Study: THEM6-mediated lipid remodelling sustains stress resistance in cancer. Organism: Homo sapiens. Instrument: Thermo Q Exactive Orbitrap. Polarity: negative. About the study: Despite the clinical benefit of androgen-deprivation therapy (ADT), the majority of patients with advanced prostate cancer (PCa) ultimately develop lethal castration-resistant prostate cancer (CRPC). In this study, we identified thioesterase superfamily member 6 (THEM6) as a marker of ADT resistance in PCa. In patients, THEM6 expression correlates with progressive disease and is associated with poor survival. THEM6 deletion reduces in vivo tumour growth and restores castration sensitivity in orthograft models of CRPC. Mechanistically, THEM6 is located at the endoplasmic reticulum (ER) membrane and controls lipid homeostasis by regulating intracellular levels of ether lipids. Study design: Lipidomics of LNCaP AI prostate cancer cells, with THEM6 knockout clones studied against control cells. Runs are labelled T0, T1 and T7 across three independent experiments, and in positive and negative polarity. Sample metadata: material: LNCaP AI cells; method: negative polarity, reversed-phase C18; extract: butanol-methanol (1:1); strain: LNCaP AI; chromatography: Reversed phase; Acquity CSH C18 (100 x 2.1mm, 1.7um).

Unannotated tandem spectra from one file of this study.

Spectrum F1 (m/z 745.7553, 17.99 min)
#ProductMz;norm. int.
54.0019;5
78.9588;25
96.9696;100
176.9357;11
194.9466;26
198.9179;25
216.9281;15
275.9913;6
334.7918;7
634.6337;7

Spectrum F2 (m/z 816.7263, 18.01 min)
#ProductMz;norm. int.
71.8776;14
78.9588;32
96.9695;100
174.9610;15
198.9181;62
203.1657;16
216.9280;28
274.1132;16
294.7957;16
298.2730;16
566.7350;63
584.7495;66

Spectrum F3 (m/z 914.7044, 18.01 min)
#ProductMz;norm. int.
78.9585;22
91.0491;8
96.9698;100
176.9352;19
185.0344;8
194.9466;19
198.9175;20
216.9298;21
252.3043;9
283.8469;10
344.8091;10
566.7380;34
584.7506;39
602.7610;38
620.7766;32
664.7118;12
700.7368;10
809.7303;11

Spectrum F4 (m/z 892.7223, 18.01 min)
#ProductMz;norm. int.
78.9589;14
96.9696;100
176.9356;38
194.9471;35
198.9184;22
216.9286;17
342.9597;12
357.7687;11
367.4364;11
421.3287;11
544.7545;45
580.7796;15
598.7883;59
663.8931;11

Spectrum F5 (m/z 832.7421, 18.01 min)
#ProductMz;norm. int.
78.9587;22
96.9695;100
163.1553;11
176.9359;22
179.2202;12
194.9471;40
198.9180;13
216.9283;15
399.7443;12
499.2369;11
593.3342;11
706.5273;12

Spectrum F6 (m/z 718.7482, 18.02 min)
#ProductMz;norm. int.
53.4719;38
55.4032;35
57.8861;32
58.4690;36
63.6855;32
91.3245;100
91.3301;42
97.7031;42
104.3021;39
107.7470;40
130.5923;47
193.0312;44
646.7076;45

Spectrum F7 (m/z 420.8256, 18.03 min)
#ProductMz;norm. int.
116.1498;89
277.9635;100
347.0904;93
349.1910;91

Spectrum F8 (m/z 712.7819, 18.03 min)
#ProductMz;norm. int.
76.0708;9
78.9587;14
96.9696;100
117.8697;12
176.9358;79
194.9471;63
198.9187;15
216.9289;12
283.8181;10
329.6705;11

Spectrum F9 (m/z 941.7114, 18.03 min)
#ProductMz;norm. int.
78.9588;15
96.9696;100
194.9470;37
198.9176;24
216.9283;27
271.0250;17
294.0393;17
459.0730;15

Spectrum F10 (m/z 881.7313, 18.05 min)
#ProductMz;norm. int.
78.9585;19
96.9695;100
168.9112;16
176.9363;35
194.9468;72
198.9184;31
216.9283;32
392.0622;16
470.0058;18
470.2355;17
535.3332;17
592.6279;19
654.3469;18

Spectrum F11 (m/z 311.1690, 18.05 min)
#ProductMz;norm. int.
56.9091;1
66.0770;1
87.8649;2
183.0116;3
220.9890;2
255.2723;1
262.3303;2
271.9735;2
311.1690;100

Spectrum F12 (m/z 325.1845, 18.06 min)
#ProductMz;norm. int.
59.9193;2
79.8947;2
250.9603;2
306.2934;2
325.1845;100
